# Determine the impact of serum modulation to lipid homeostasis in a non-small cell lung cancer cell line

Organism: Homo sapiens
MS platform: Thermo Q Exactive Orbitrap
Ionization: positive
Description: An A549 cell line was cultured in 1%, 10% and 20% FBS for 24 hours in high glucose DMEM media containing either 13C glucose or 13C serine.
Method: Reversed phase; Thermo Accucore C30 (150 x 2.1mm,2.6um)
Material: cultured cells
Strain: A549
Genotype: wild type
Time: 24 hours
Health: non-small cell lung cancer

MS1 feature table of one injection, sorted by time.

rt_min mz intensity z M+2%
20.30 1250.127 1.9e5 1 -
20.30 603.566 1.1e5 - -
20.31 652.533 5.5e5 1 -
20.31 614.576 1.8e5 - -
20.31 635.553 1.1e5 - -
20.33 838.685 3.4e5 - -
20.37 920.311 2.3e5 1 70
20.37 634.613 1.6e5 1 -
20.37 489.478 1.4e5 - -
20.39 740.641 3.7e5 1 -
20.39 736.754 2.0e5 1 -
20.43 878.255 1.9e5 2 -
20.44 310.310 1.6e5 - -
20.45 615.580 4.9e5 1 13
20.45 638.656 3.6e5 1 -
20.46 830.711 1.8e5 1 -
20.46 1083.328 1.2e5 1 60
20.47 558.489 3.0e5 1 -
20.47 811.668 2.3e5 1 -
20.48 369.352 2.7e5 1 -
20.51 897.704 1.1e5 - -
20.52 706.744 2.9e5 1 -
20.53 758.607 3.3e5 1 22
20.57 853.677 2.0e5 1 -
20.57 477.464 1.2e5 - -
20.59 823.668 2.9e5 - -
20.60 809.712 2.3e5 1 -
20.61 669.613 3.9e5 - -
20.61 664.624 1.8e5 1 55
20.61 584.562 1.8e5 - -
20.61 674.569 1.5e5 - -
20.61 606.542 1.4e5 - -
20.61 370.331 1.2e5 - -
20.62 850.674 8.8e5 1 25
20.62 856.695 6.4e5 1 56
20.62 784.667 4.3e5 1 -
20.62 846.753 2.9e5 1 66
20.62 915.264 2.2e5 2 -
20.62 601.587 1.7e5 1 -
20.63 838.726 9.1e5 1 64
20.63 805.698 4.8e5 1 55
20.63 842.739 4.7e5 1 75
20.63 810.682 4.5e5 1 -
20.63 860.708 2.4e5 1 65
20.63 808.622 1.6e5 1 -
20.63 811.719 1.5e5 1 63
20.64 341.305 3.3e5 - -
20.64 313.274 2.3e5 - -
20.64 645.543 1.7e5 1 -
20.64 540.534 1.3e5 - -
20.64 588.565 1.3e5 1 -
20.64 564.566 1.2e5 - -
20.64 657.644 1.2e5 - -
20.65 625.609 9.5e5 1 -
20.65 627.616 9.1e5 1 -
20.65 623.602 8.3e5 1 -
20.65 579.535 7.2e5 1 -
20.65 648.553 6.9e5 1 -
20.65 619.528 5.9e5 1 -
20.65 629.622 5.8e5 - -
20.65 621.596 4.9e5 1 -
20.65 622.538 4.4e5 1 -
20.65 649.618 4.2e5 1 -
20.65 316.284 4.1e5 - -
20.65 631.626 4.0e5 1 -
20.65 630.564 3.0e5 1 -
20.65 633.636 2.8e5 1 80
20.65 655.639 2.8e5 - -
20.65 632.571 2.7e5 1 81
20.65 582.544 2.6e5 1 -
20.65 558.545 2.3e5 - -
20.65 628.558 2.2e5 - -
20.65 624.544 1.9e5 1 -
20.65 626.551 1.7e5 1 -
20.65 636.584 1.6e5 - -
20.65 629.561 1.5e5 - -
20.65 322.304 1.4e5 - -
20.65 482.954 1.3e5 - -
20.65 642.605 1.3e5 - -
20.65 568.578 1.3e5 - -
20.65 592.578 1.3e5 - -
20.65 610.567 1.3e5 - -
20.65 339.289 1.1e5 - -
20.65 570.584 1.1e5 - -
20.66 344.315 5.7e5 1 29
20.66 640.587 5.7e5 1 25
20.66 651.625 5.2e5 1 83
20.66 342.299 4.0e5 - -
20.66 647.611 3.6e5 1 -
20.66 608.561 3.3e5 1 -
20.66 994.331 1.9e5 1 95
20.66 826.668 1.7e5 - -
20.66 324.310 1.4e5 - -
20.66 654.573 1.4e5 1 -
20.67 656.582 7.4e5 1 26
20.67 537.572 2.8e5 1 -
20.67 650.561 2.5e5 1 38
20.67 636.657 2.5e5 - -
20.67 590.572 1.5e5 - -
20.68 654.667 7.4e5 - -
